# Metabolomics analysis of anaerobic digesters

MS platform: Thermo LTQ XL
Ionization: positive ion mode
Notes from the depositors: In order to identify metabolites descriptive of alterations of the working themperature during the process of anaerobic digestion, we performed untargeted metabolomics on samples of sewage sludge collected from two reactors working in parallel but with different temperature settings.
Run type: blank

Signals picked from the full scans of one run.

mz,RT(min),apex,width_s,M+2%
166.112,21.38,1.8e4,35,-
138.938,21.38,8.5e3,14,-
151.096,21.38,7.4e3,12,-
165.965,21.38,5.8e3,6,-
74.096,21.40,1.0e5,58,-
302.305,21.40,1.4e4,39,-
60.045,21.40,7.1e3,6,-
150.094,21.41,1.7e4,24,-
499.373,21.41,6.4e3,13,-
195.122,21.41,6.4e3,6,-
184.045,21.41,5.5e3,5,-
146.093,21.43,2.4e4,14,-
268.097,21.43,1.5e4,10,-
204.141,21.43,1.4e4,33,-
281.188,21.43,7.2e3,16,-
158.996,21.44,4.2e4,26,-
378.321,21.44,7.8e3,23,-
164.122,21.46,1.0e4,4,-
111.091,21.47,7.2e3,7,-
77.071,21.49,1.0e4,12,-
80.993,21.49,6.9e3,15,-
260.044,21.50,7.5e3,22,-
104.106,21.52,1.2e4,12,-
222.163,21.52,1.0e4,6,-
130.058,21.52,9.0e3,15,-
139.990,21.52,8.2e3,10,-
456.351,21.52,6.0e3,11,-
165.109,21.53,3.3e5,7,-
64.015,21.53,9.1e4,14,-
609.175,21.53,7.2e3,25,-
419.276,21.55,9.3e3,35,-
611.355,21.58,7.0e3,9,-
164.128,21.58,6.9e3,15,-
286.107,21.59,1.7e4,22,-
114.091,21.59,1.1e4,6,-
288.119,21.59,8.1e3,7,-
79.991,21.59,7.6e3,16,-
207.159,21.59,7.4e3,19,-
233.078,21.59,6.9e3,5,-
192.141,21.61,5.2e4,52,-
326.067,21.61,1.2e4,25,-
356.352,21.61,8.6e3,24,-
247.209,21.61,8.3e3,35,-
281.189,21.61,7.9e3,12,-
269.099,21.61,5.1e3,7,-
590.425,21.62,9.1e3,34,-
289.112,21.62,9.1e3,27,-
213.934,21.62,6.5e3,12,-
164.102,21.64,3.2e4,9,-
79.029,21.64,6.4e3,12,-
165.965,21.64,5.8e3,6,-
81.987,21.65,2.9e4,14,-
151.096,21.65,8.1e3,41,-
193.143,21.65,7.0e3,12,-
262.201,21.65,6.7e3,13,-
164.127,21.65,6.6e3,10,-
119.089,21.65,5.6e3,5,-
112.895,21.67,2.1e4,8,-
325.072,21.67,1.6e4,21,-
64.015,21.68,7.8e4,9,-
164.140,21.68,1.1e4,11,-
164.117,21.70,3.7e4,9,-
164.106,21.71,8.8e4,5,-
164.103,21.71,4.1e4,14,-
286.128,21.73,7.7e3,13,-
95.024,21.73,6.0e3,12,-
98.975,21.73,6.0e3,6,-
163.132,21.73,5.7e3,19,-
222.151,21.73,5.5e3,9,-
131.162,21.74,9.3e3,5,-
59.073,21.74,6.7e3,43,-
109.076,21.74,6.1e3,24,-
80.993,21.76,7.6e3,18,-
141.005,21.76,6.4e3,7,-
406.202,21.77,1.0e4,71,-
507.328,21.77,7.8e3,11,-
138.938,21.77,6.6e3,28,-
164.103,21.79,4.3e4,11,-
81.987,21.79,2.3e4,16,-
287.116,21.80,1.1e5,141,-
146.094,21.80,1.7e4,8,-
268.103,21.80,1.4e4,47,-
193.143,21.80,6.2e3,16,-
165.109,21.82,3.4e5,5,-
267.172,21.82,7.0e3,5,-
286.122,21.83,1.1e4,5,-
146.980,21.83,1.0e4,41,-
399.999,21.83,6.5e3,14,-
286.120,21.85,2.4e4,23,-
286.107,21.85,2.3e4,17,-
326.068,21.85,1.6e4,23,-
194.117,21.85,1.0e4,17,-
438.378,21.85,9.0e3,6,-
194.727,21.85,7.1e3,26,-
268.097,21.86,2.1e4,22,-
204.995,21.86,9.4e3,45,-
524.305,21.86,8.5e3,7,-
166.116,21.86,8.0e3,6,-
98.975,21.86,8.0e3,15,-
155.087,21.86,7.7e3,33,-
